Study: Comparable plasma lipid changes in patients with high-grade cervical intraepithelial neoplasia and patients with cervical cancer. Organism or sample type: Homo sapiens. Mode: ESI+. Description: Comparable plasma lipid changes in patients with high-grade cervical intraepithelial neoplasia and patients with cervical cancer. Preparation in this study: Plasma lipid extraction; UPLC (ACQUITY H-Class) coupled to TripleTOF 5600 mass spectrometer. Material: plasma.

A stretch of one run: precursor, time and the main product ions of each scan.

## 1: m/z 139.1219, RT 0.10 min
ProductMz,relative abundance
139.1223,100
97.0773,26
97.9940,16
97.0731,10
54.9892,5
56.9670,5
56.9744,5
62.9854,5
80.9675,5
80.9776,5
81.0349,5
81.9596,5
83.0015,5
95.0858,5
97.0884,5
97.9842,5

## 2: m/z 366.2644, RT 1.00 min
ProductMz,relative abundance
366.2667,100
366.2613,72
88.1096,45
88.1162,41

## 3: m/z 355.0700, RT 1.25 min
ProductMz,relative abundance
355.0721,100
310.9452,49
59.0686,24

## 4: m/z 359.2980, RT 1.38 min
ProductMz,relative abundance
359.2959,100
342.1066,17
317.1592,11
117.0609,5
140.1471,5
256.9743,5
257.0174,5
276.1287,5
277.1322,5
283.1458,5
289.2527,5
297.0128,5
297.2783,5
298.9469,5

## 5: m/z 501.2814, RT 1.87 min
ProductMz,relative abundance
501.2766,100
501.2861,55
483.2772,17
59.0609,5
62.0591,5
395.7926,5
439.0639,5
440.8865,5

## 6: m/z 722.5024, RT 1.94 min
ProductMz,relative abundance
722.4982,100
722.5096,83
678.8323,11
107.9644,5
608.3434,5
617.7958,5
619.1311,5
634.9456,5
638.6536,5
644.8026,5
648.8452,5
660.8415,5

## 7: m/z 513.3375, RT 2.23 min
ProductMz,relative abundance
513.3383,100
105.1107,5
289.0973,5
319.2014,5
365.0049,5
409.1976,5
411.7481,5
412.1611,5
412.9072,5
424.3634,5
428.7727,5
437.3020,5
450.9478,5
453.1948,5
469.1050,5
469.9653,5
470.2257,5
472.1302,5

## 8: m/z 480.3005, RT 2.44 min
ProductMz,relative abundance
480.2978,100
480.3040,100
462.2845,12
338.2715,8
339.2857,8
59.0666,4
190.1665,4

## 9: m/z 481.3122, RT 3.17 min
ProductMz,relative abundance
481.3075,100
481.3168,63
463.2903,14
463.3024,12
463.3146,10
340.2908,8
340.2986,8
340.2778,4
377.2336,4

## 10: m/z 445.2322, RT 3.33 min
ProductMz,relative abundance
445.2348,100
445.2289,71
59.0622,21
429.0883,13
59.0698,8
341.0104,8
404.2279,8
429.0795,8

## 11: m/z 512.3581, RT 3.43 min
ProductMz,relative abundance
512.3590,100
327.2049,14
495.3918,14
59.0622,7
88.1189,7
338.2480,7
406.7831,7
437.9343,7
452.3047,7
453.2097,7
454.2419,7

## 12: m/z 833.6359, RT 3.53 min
ProductMz,relative abundance
833.6446,100
833.6365,100
833.6242,81
357.0714,5
416.2236,5
730.1512,5
744.6076,5
771.2240,5
771.3888,5
771.5379,5
771.7930,5
772.1816,5

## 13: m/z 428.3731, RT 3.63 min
ProductMz,relative abundance
428.3750,100
428.3691,91
59.0611,9
299.2678,3
312.3498,3
324.8911,3
327.2230,3
343.0123,3
345.1430,3

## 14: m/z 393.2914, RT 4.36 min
ProductMz,relative abundance
393.2901,100
149.0215,26
150.0218,26
149.0267,17
168.0352,17
280.1707,17
151.0238,13
169.0367,13
113.1294,9

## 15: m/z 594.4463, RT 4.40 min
ProductMz,relative abundance
594.4425,100
559.4839,15
577.4723,15
585.9335,15
585.9164,10

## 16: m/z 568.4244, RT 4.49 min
ProductMz,relative abundance
568.4191,100
568.4292,45
551.4655,16
476.3765,14
551.4522,14
551.4456,11

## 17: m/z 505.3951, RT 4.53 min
ProductMz,relative abundance
505.3893,100
505.3957,50
496.8718,11
497.3758,11
59.0643,5

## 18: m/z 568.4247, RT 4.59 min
ProductMz,relative abundance
568.4293,100
568.4226,85
551.4523,12
551.4689,10
476.3581,8
551.4391,8
338.2612,6

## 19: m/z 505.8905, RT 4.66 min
ProductMz,relative abundance
505.8917,100
497.3730,27
497.3919,27
497.3667,14
89.0606,9
133.0819,9
362.2172,9
496.8784,9
497.3541,9
497.8773,9
504.3231,9
59.0635,4

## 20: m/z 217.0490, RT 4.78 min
ProductMz,relative abundance
158.0095,100
158.0166,42
158.0130,31
217.0457,31
217.0519,31
98.9711,10
111.1110,10
129.1244,10
175.9876,10

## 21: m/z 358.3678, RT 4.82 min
ProductMz,relative abundance
358.3706,100
358.3626,48
341.0890,24
341.0968,20
341.0811,12
341.1072,12
281.2476,8
74.1016,4

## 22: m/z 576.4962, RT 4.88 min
ProductMz,relative abundance
576.5021,100
279.2256,45
279.2303,35
279.2350,35
559.4709,35
559.4642,25
559.4542,20
59.0677,5

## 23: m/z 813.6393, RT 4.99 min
ProductMz,relative abundance
813.6506,100
813.6425,61
145.8493,5
728.2400,5
739.4544,5
749.6051,5
752.1526,5
762.2416,5

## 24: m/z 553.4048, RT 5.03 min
ProductMz,relative abundance
553.4115,100
553.4016,52
535.4811,14
89.0684,5
480.1709,5
487.9422,5
489.4758,5

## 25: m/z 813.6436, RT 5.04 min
ProductMz,relative abundance
813.6340,100
813.6461,56
219.1281,4
720.8957,4
751.2923,4
751.8539,4
751.9160,4
752.1833,4
753.3889,4

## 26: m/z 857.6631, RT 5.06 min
ProductMz,relative abundance
857.6687,100
857.6522,84
608.4272,5
795.8436,5
796.0469,5
796.3538,5
797.3948,5

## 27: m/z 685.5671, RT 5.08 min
ProductMz,relative abundance
685.5590,100
685.5443,62
685.5701,54
685.5516,50
685.5331,46
685.5849,37
685.2039,16
685.5220,16
685.5997,16
685.4554,12
685.1818,8
685.4407,4
685.4924,4
685.8069,4
685.9031,4
686.0585,4

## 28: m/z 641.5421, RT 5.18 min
ProductMz,relative abundance
641.5486,100
641.5343,55
641.5414,50
624.5035,10
178.1197,5
222.1377,5
555.8433,5
580.3275,5
581.1923,5

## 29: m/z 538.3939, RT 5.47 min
ProductMz,relative abundance
521.1290,100
538.3932,67
283.0434,51
521.1193,51
282.0577,33

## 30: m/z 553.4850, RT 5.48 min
ProductMz,relative abundance
553.4800,100
553.4933,81
536.4578,43
536.4677,25
536.1928,12

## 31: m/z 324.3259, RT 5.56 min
ProductMz,relative abundance
324.3258,100
279.1686,30
205.0883,20
279.1497,20
57.0704,10

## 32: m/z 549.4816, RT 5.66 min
ProductMz,relative abundance
549.4797,100
540.9056,27

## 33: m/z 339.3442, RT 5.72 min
ProductMz,relative abundance
339.3454,100
322.3112,13
59.0632,4

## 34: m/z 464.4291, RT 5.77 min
ProductMz,relative abundance
447.3989,100
464.4312,80
447.4079,70
464.4251,60
447.3900,50
447.1180,30
431.0925,20
447.3780,20

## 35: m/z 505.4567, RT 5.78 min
ProductMz,relative abundance
505.4639,100
505.4576,91
505.4512,73
496.8764,37
496.8922,37
59.0632,28
362.2211,18
496.8670,18
497.3741,18

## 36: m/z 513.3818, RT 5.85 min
ProductMz,relative abundance
513.3765,100
513.3829,82
504.8837,50
59.0696,16
90.0684,16
451.9472,16
452.1725,16
453.3089,16
455.3176,16
469.9192,16

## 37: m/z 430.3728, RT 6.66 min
ProductMz,relative abundance
430.3715,100
430.3773,82
165.0865,6
413.3609,6
59.0599,3

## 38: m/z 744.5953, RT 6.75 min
ProductMz,relative abundance
744.6057,100
59.0622,9

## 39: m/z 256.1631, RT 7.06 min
ProductMz,relative abundance
239.1468,100
239.1534,50
256.1651,39
256.1605,17
89.0605,11
196.9164,11

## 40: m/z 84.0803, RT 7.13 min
ProductMz,relative abundance
84.0785,100
84.0811,95
84.0940,14
84.0474,9
84.0435,9
